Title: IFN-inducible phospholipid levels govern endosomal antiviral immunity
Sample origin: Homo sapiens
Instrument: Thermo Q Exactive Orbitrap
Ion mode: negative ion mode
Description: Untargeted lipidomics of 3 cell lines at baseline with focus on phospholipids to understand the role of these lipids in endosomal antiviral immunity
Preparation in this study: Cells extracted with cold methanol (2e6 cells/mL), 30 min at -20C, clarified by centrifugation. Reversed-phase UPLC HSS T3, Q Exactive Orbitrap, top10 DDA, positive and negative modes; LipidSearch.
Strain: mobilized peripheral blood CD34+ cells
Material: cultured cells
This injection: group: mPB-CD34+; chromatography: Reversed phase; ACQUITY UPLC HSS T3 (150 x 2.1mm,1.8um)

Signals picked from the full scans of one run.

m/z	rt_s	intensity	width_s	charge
595.158	453	5.5e3	4	-
311.261	453	5.4e3	38	-
150.055	453	4.6e3	19	-
196.025	453	4.4e3	8	-
181.087	453	4.3e3	23	-
585.367	454	3.3e4	5	1
599.383	454	9.2e3	9	1
180.923	454	5.1e3	26	-
204.114	454	4.5e3	4	-
217.110	454	3.7e3	4	-
216.013	454	3.7e3	9	-
228.169	454	3.7e3	12	-
264.161	455	5.8e3	15	-
416.024	455	4.6e3	24	-
186.122	455	4.5e3	24	-
289.947	455	4.3e3	8	-
527.328	455	1.2e4	4	-
172.106	455	8.5e3	14	-
309.281	455	3.9e3	12	-
421.228	455	3.8e3	10	-
571.353	456	9.2e3	4	-
553.179	456	5.9e3	86	-
774.533	456	4.2e3	7	-
369.302	456	3.0e4	5	1
524.302	456	2.1e4	21	1
457.319	456	1.1e4	7	-
191.056	456	4.2e3	10	-
150.067	457	2.4e4	4	-
608.323	457	5.7e3	20	-
255.136	457	5.6e3	13	-
243.161	457	4.8e3	46	-
183.077	457	4.2e3	6	-
497.296	457	4.0e3	3	-
188.083	457	3.7e3	10	-
580.364	458	1.2e4	4	-
480.311	458	9.2e3	5	-
622.338	458	8.2e3	7	-
1380.995	458	5.3e3	8	-
249.150	458	4.3e3	11	-
383.145	458	4.2e3	24	-
